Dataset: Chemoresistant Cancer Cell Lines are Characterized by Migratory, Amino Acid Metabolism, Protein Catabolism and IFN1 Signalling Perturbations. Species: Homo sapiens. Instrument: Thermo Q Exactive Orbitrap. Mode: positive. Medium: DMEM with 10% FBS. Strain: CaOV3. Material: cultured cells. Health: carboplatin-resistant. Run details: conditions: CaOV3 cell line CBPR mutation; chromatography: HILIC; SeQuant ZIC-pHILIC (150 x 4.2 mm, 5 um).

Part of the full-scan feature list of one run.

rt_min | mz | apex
12.61 | 233.9275 | 9.0e5
12.62 | 233.1245 | 3.7e6
12.64 | 162.1352 | 5.3e6
12.64 | 146.1369 | 1.7e6
12.64 | 162.0618 | 1.5e6
12.64 | 990.7530 | 1.2e6
12.64 | 146.1019 | 9.5e5
12.65 | 162.0941 | 3.4e6
12.65 | 162.1656 | 2.2e6
12.65 | 147.1150 | 1.2e6
12.65 | 178.0863 | 9.0e5
12.67 | 156.0769 | 1.8e6
12.67 | 115.0504 | 9.7e5
12.67 | 318.8806 | 8.9e5
12.68 | 163.1100 | 3.0e6
12.68 | 155.0428 | 2.7e6
12.70 | 800.8857 | 3.2e6
12.70 | 128.9715 | 1.5e6
12.70 | 273.0905 | 1.0e6
12.71 | 162.1269 | 5.3e6
12.71 | 162.0866 | 4.9e6
12.71 | 162.1016 | 4.8e6
12.71 | 906.8497 | 1.8e6
12.71 | 275.0116 | 1.7e6
12.71 | 128.9368 | 1.6e6
12.71 | 146.0972 | 1.5e6
12.71 | 968.8545 | 1.4e6
12.71 | 596.0767 | 1.1e6
12.71 | 146.1405 | 9.5e5
12.73 | 632.9235 | 4.5e6
12.73 | 162.0900 | 3.3e6
12.73 | 822.8683 | 2.3e6
12.73 | 162.1311 | 2.0e6
12.73 | 884.8680 | 1.7e6
12.73 | 654.9792 | 1.5e6
12.73 | 148.1221 | 1.0e6
12.73 | 250.1611 | 9.8e5
12.73 | 636.8681 | 9.3e5
12.74 | 424.9391 | 4.4e6
12.74 | 381.0508 | 3.6e6
12.74 | 654.9046 | 2.7e6
12.74 | 403.0327 | 2.4e6
12.74 | 738.8855 | 2.4e6
12.74 | 487.0154 | 1.6e6
12.74 | 570.9971 | 1.4e6
12.74 | 574.0945 | 1.3e6
12.74 | 703.4990 | 1.2e6
12.74 | 402.1176 | 1.2e6
12.74 | 1158.7967 | 1.0e6
12.74 | 758.8613 | 1.0e6
12.74 | 211.1443 | 9.9e5
12.76 | 337.0870 | 4.5e6
12.76 | 359.0690 | 4.1e6
12.76 | 716.9038 | 3.8e6
12.76 | 395.2153 | 3.1e6
12.76 | 570.9241 | 2.3e6
12.76 | 508.9224 | 2.2e6
12.76 | 530.9052 | 1.7e6
12.76 | 128.9695 | 1.4e6
12.76 | 738.9601 | 1.3e6
12.76 | 182.1088 | 1.2e6
12.76 | 184.0945 | 1.2e6
12.76 | 343.1452 | 1.1e6
12.76 | 438.0484 | 1.0e6
12.77 | 169.0473 | 5.2e6
12.77 | 236.0727 | 2.3e6
12.77 | 416.0673 | 2.0e6
12.77 | 147.0652 | 1.8e6
12.77 | 393.9840 | 1.8e6
12.77 | 668.0128 | 1.6e6
12.77 | 319.9788 | 1.4e6
12.77 | 751.9927 | 1.3e6
12.77 | 104.0707 | 9.5e5
12.79 | 394.0848 | 3.2e6
12.79 | 478.0674 | 2.2e6
12.79 | 129.0548 | 2.0e6
12.79 | 477.3316 | 1.5e6
12.79 | 584.0312 | 1.5e6
12.79 | 232.0557 | 1.3e6
12.79 | 197.0899 | 1.1e6
12.79 | 464.9317 | 1.1e6
12.79 | 416.9949 | 9.5e5
12.79 | 107.0492 | 9.3e5
12.79 | 121.0649 | 8.9e5
12.80 | 486.9403 | 4.0e6
12.80 | 235.0806 | 3.6e6
12.80 | 500.0500 | 1.9e6
12.80 | 429.1012 | 1.3e6
12.80 | 182.0546 | 1.1e6
12.80 | 359.9980 | 1.0e6
12.80 | 1149.8469 | 1.0e6
12.80 | 182.1461 | 9.5e5
12.80 | 403.8856 | 9.5e5
12.82 | 561.9742 | 3.4e6
12.82 | 667.9389 | 2.7e6
12.82 | 393.1689 | 1.1e6
12.82 | 835.9741 | 1.1e6
12.82 | 223.1078 | 9.2e5
12.83 | 147.0441 | 4.2e6
12.83 | 437.9738 | 4.2e6
12.83 | 146.0813 | 3.6e6
12.83 | 192.1086 | 2.4e6
12.83 | 166.0864 | 1.1e6
12.83 | 244.0793 | 9.3e5
12.85 | 583.9566 | 1.9e6
12.85 | 271.0141 | 1.3e6
12.85 | 161.0921 | 9.6e5
12.85 | 513.0846 | 9.6e5
12.85 | 118.0653 | 9.4e5
12.86 | 645.9568 | 4.4e6
12.86 | 477.9927 | 4.1e6
12.86 | 499.9762 | 3.8e6
12.86 | 813.9218 | 3.1e6
12.86 | 729.9391 | 2.8e6
12.86 | 459.9559 | 1.7e6
12.86 | 773.9004 | 1.5e6
12.86 | 1065.8649 | 1.1e6
12.86 | 162.0564 | 1.0e6
12.86 | 1171.8290 | 1.0e6
12.86 | 259.0926 | 9.8e5
12.88 | 353.9908 | 3.9e6
12.88 | 288.0195 | 2.1e6
12.88 | 1003.8662 | 1.1e6
12.88 | 229.1184 | 1.1e6
12.89 | 262.1284 | 2.6e6
12.89 | 835.9032 | 2.2e6
12.89 | 897.9018 | 1.7e6
12.89 | 372.0032 | 1.4e6
12.89 | 176.0612 | 1.4e6
12.89 | 605.9393 | 1.1e6
12.89 | 765.3729 | 9.9e5
12.89 | 1255.8125 | 8.6e5
12.91 | 385.1290 | 3.1e6
12.91 | 751.9197 | 1.8e6
12.91 | 521.9569 | 1.6e6
12.91 | 188.0355 | 1.4e6
12.91 | 681.3923 | 9.8e5
12.91 | 1233.8266 | 9.3e5
12.92 | 919.8829 | 1.5e6
12.92 | 849.3557 | 9.8e5
12.92 | 807.3665 | 9.7e5
12.92 | 88.0758 | 9.4e5
12.92 | 244.1293 | 9.0e5
12.94 | 734.3735 | 1.1e6
12.95 | 902.3390 | 9.6e5
12.97 | 173.0923 | 3.2e6
12.97 | 112.0871 | 2.4e6
12.97 | 144.9703 | 1.6e6
12.97 | 818.3551 | 1.1e6
12.97 | 128.9148 | 9.8e5
12.97 | 106.0865 | 9.6e5
12.98 | 120.1020 | 1.0e6
12.98 | 144.9729 | 9.3e5
13.01 | 156.1021 | 1.9e6
13.03 | 298.0958 | 1.4e6
13.03 | 579.8662 | 1.0e6
13.07 | 328.8423 | 1.2e6
13.07 | 188.1759 | 1.1e6
13.07 | 411.0401 | 1.0e6
13.07 | 88.9789 | 8.8e5
13.09 | 194.8859 | 3.4e6
13.09 | 132.9648 | 1.7e6
13.09 | 464.3350 | 9.4e5
13.09 | 321.2216 | 9.0e5
13.09 | 1231.7114 | 8.6e5
13.12 | 349.1177 | 4.5e6
13.12 | 128.9388 | 2.0e6
13.12 | 144.9621 | 1.1e6
13.12 | 283.8190 | 1.1e6
13.12 | 322.1073 | 9.1e5
13.14 | 320.2181 | 4.5e6
13.14 | 128.9667 | 1.5e6
13.17 | 308.2182 | 2.2e6
13.17 | 370.0131 | 1.9e6
13.17 | 269.0401 | 1.1e6
13.17 | 212.0330 | 9.8e5
13.17 | 665.8203 | 8.9e5
13.17 | 916.2957 | 8.7e5
13.18 | 148.0969 | 2.0e6
13.21 | 706.3407 | 1.1e6
13.23 | 128.9161 | 1.0e6
13.23 | 864.8008 | 9.5e5
13.23 | 281.8207 | 8.7e5
13.24 | 362.2415 | 5.5e6
13.24 | 128.9389 | 1.4e6
13.24 | 759.8222 | 8.9e5
13.24 | 1262.7145 | 8.6e5
13.26 | 404.2329 | 1.5e6
13.26 | 128.9707 | 1.5e6
13.26 | 748.3310 | 1.2e6
13.26 | 1116.7486 | 1.0e6
13.27 | 696.8546 | 9.6e5
13.27 | 88.9785 | 9.0e5
13.29 | 362.7429 | 2.3e6
13.29 | 666.1320 | 9.8e5
13.29 | 664.3504 | 9.0e5
13.29 | 1222.7229 | 8.7e5
13.30 | 194.1026 | 2.3e6
13.30 | 590.8569 | 1.6e6
13.30 | 579.8663 | 1.3e6
